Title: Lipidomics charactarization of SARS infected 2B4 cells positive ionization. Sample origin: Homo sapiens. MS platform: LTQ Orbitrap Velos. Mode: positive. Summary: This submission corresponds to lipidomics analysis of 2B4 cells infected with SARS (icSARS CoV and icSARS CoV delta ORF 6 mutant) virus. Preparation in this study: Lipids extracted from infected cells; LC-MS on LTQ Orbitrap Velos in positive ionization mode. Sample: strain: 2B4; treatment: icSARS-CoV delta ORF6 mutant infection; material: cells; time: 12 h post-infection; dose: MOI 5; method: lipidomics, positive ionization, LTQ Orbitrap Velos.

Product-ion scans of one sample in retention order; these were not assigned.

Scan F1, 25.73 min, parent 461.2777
331.138 = 275; 387.205 = 2406; 405.197 = 10000; 406.032 = 206; 425.289 = 244; 443.263 = 2014

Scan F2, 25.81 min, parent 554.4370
270.240 = 2069; 288.252 = 1678; 295.142 = 243; 311.220 = 106; 314.233 = 86; 326.209 = 132; 344.247 = 3086; 345.242 = 2043; 372.181 = 408; 413.270 = 85
428.263 = 288; 498.318 = 159; 510.459 = 72; 536.426 = 3354; 537.395 = 436; 554.433 = 10000

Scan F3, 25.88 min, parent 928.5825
259.105 = 1455; 260.031 = 1868; 314.898 = 1055; 654.571 = 1094; 657.446 = 1434; 668.436 = 1213; 743.416 = 1752; 760.253 = 1284; 872.749 = 3228; 873.510 = 1189
884.803 = 1208; 893.280 = 1512; 894.298 = 1069; 905.993 = 1599; 908.852 = 1688; 910.503 = 10000; 911.587 = 7441; 928.575 = 8496

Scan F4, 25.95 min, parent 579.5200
135.054 = 1331; 237.156 = 1236; 238.181 = 1520; 239.159 = 4912; 240.162 = 4984; 241.152 = 1489; 247.172 = 1623; 248.181 = 2351; 265.194 = 7816; 266.203 = 10000
267.195 = 3998; 321.240 = 1524; 322.223 = 2220; 323.232 = 1173; 504.485 = 1719; 505.484 = 2214; 523.342 = 2699; 561.439 = 2273

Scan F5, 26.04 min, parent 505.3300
163.072 = 424; 167.066 = 386; 291.111 = 872; 292.116 = 1066; 293.118 = 1115; 347.175 = 938; 348.178 = 2920; 349.180 = 3650; 387.231 = 562; 392.203 = 1869
393.207 = 3247; 399.179 = 734; 405.241 = 683; 433.281 = 1232; 443.294 = 1110; 449.270 = 1113; 469.257 = 10000; 505.327 = 419

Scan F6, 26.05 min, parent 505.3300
392.206 = 462; 393.195 = 565; 405.228 = 208; 447.298 = 626; 448.278 = 5400; 449.226 = 10000; 449.829 = 485; 461.287 = 234; 469.263 = 1692

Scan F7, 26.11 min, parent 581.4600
141.053 = 210; 237.110 = 480; 270.277 = 8486; 271.280 = 5200; 281.136 = 360; 282.139 = 192; 337.198 = 476; 338.201 = 336; 371.044 = 304; 562.441 = 251
563.445 = 801; 581.456 = 10000

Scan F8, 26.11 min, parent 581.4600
270.241 = 10000; 271.260 = 6698; 337.192 = 585; 338.189 = 603; 371.021 = 1541; 525.302 = 1484; 562.471 = 986; 563.466 = 3849

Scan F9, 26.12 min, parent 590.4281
264.995 = 212; 303.190 = 1209; 313.297 = 255; 314.313 = 346; 419.287 = 425; 420.249 = 889; 442.355 = 210; 447.332 = 283; 449.355 = 214; 475.276 = 946
476.310 = 3469; 530.471 = 539; 534.344 = 687; 544.537 = 502; 555.444 = 475; 572.437 = 1355; 573.425 = 10000

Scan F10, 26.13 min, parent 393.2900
113.091 = 2517; 114.061 = 1841; 148.961 = 4148; 149.995 = 4124; 150.977 = 3184; 166.970 = 814; 167.981 = 1219; 261.051 = 944; 262.128 = 1927; 263.094 = 1821
279.123 = 1168; 280.122 = 4851; 281.144 = 9731; 337.208 = 10000; 349.171 = 3599; 365.245 = 1029; 375.247 = 5347; 393.290 = 2559

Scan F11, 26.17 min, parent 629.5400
203.148 = 345; 204.124 = 273; 269.203 = 518; 270.188 = 640; 271.168 = 251; 341.296 = 6206; 342.289 = 10000; 343.278 = 5273; 344.252 = 289; 396.331 = 213
629.548 = 338

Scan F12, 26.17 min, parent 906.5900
184.116 = 1367; 482.539 = 1181; 537.588 = 1208; 627.785 = 1864; 646.573 = 2976; 683.498 = 1538; 744.626 = 1299; 777.306 = 1266; 808.659 = 1301; 846.536 = 3533
850.546 = 4575; 864.272 = 1210; 870.539 = 1650; 874.636 = 1729; 875.467 = 1218; 881.237 = 1519; 888.722 = 5273; 889.672 = 10000
